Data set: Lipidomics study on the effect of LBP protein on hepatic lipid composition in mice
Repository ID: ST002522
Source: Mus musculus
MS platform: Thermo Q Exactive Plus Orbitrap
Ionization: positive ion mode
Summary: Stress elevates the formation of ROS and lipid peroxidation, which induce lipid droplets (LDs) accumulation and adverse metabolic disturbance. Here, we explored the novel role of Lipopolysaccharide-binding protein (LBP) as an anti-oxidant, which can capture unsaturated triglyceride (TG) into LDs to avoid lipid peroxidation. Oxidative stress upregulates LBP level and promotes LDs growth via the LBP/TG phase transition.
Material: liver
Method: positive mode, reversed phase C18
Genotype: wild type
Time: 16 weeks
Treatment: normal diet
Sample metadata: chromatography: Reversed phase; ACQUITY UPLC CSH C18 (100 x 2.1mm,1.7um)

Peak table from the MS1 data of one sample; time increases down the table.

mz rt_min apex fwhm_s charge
341.306 17.34 3.4e6 6 -
1687.574 17.36 9.2e7 6 1
956.858 17.36 1.7e6 8 -
857.759 17.38 4.0e7 15 1
301.549 17.38 5.9e6 6 -
1659.541 17.38 2.2e6 8 -
301.539 17.38 2.2e6 7 -
1692.527 17.40 9.5e6 11 1
873.735 17.42 4.1e6 15 1
1664.497 17.44 1.8e6 9 1
892.836 17.46 1.7e7 5 1
920.868 17.46 1.7e6 9 -
866.820 17.48 1.4e8 5 1
894.850 17.48 1.4e7 6 1
871.775 17.48 9.4e6 5 1
1701.590 17.48 3.2e6 5 1
1706.545 17.48 3.0e6 6 1
593.553 17.48 2.1e6 6 -
565.521 17.48 1.8e6 5 -
848.773 17.48 1.6e6 37 -
855.746 17.50 3.3e6 9 1
829.729 17.53 8.7e6 10 1
911.807 17.55 7.1e6 5 1
906.851 17.56 2.2e8 6 1
934.883 17.56 5.6e6 5 1
1715.607 17.56 4.3e6 7 1
605.553 17.56 3.9e6 6 1
932.867 17.56 3.8e6 5 1
990.947 17.56 3.4e6 5 -
976.932 17.56 3.1e6 6 1
226.709 17.56 2.3e6 6 -
881.325 17.56 2.1e6 6 -
1775.611 17.56 2.0e6 6 -
1741.621 17.56 1.5e6 9 -
880.836 17.59 3.0e9 5 1
579.537 17.59 9.3e7 5 1
1743.637 17.59 6.2e7 5 1
950.915 17.59 5.6e7 5 1
607.569 17.59 5.3e7 5 1
964.930 17.59 4.9e7 6 1
885.790 17.59 3.6e7 9 1
220.205 17.59 3.4e7 5 2
220.212 17.59 2.1e7 5 2
220.456 17.59 2.0e7 5 -
220.463 17.59 1.2e7 5 -
1748.588 17.59 1.1e7 7 1
901.766 17.59 5.2e6 7 1
921.863 17.59 5.0e6 5 -
1769.653 17.59 4.0e6 5 1
301.541 17.59 2.8e6 11 -
301.546 17.61 4.0e6 8 -
984.887 17.61 1.5e6 7 1
1721.563 17.66 3.0e6 8 1
1693.533 17.66 2.0e6 9 -
920.867 17.68 2.2e6 6 -
894.851 17.71 3.4e7 6 1
899.806 17.71 5.0e6 5 1
934.883 17.77 8.4e6 6 1
908.867 17.79 3.7e8 5 1
913.822 17.79 2.4e7 6 1
936.898 17.79 1.8e7 6 1
607.569 17.79 1.3e7 5 1
978.946 17.79 6.4e6 6 1
227.213 17.79 3.9e6 5 -
227.220 17.79 2.7e6 4 -
227.464 17.79 2.4e6 5 -
929.796 17.79 2.3e6 5 1
1748.589 17.79 2.3e6 6 1
227.471 17.79 1.7e6 4 -
992.962 17.81 7.4e6 6 1
580.642 17.88 1.7e6 4 -
922.883 17.90 9.2e6 8 1
859.766 17.92 2.8e6 27 1
883.776 17.97 4.1e6 86 1
962.915 17.97 2.5e6 7 1
857.760 17.99 1.6e7 43 1
938.905 17.99 3.3e6 7 -
964.931 18.15 4.5e6 7 1
822.758 18.19 1.7e6 57 1
855.744 18.24 4.8e6 32 1
829.729 18.26 1.2e7 36 1
992.963 18.31 2.0e6 5 1
226.953 20.59 3.6e6 25 1
430.916 20.59 2.2e6 21 -
852.806 20.61 4.9e6 6 1
824.775 20.61 3.3e6 6 1
857.761 20.61 3.1e6 6 1
880.837 20.61 2.7e6 6 1
876.805 20.61 2.5e6 6 1
829.730 20.61 2.1e6 6 1
874.790 20.61 1.9e6 6 1
878.820 20.61 1.8e6 6 1
850.790 20.61 1.6e6 6 1
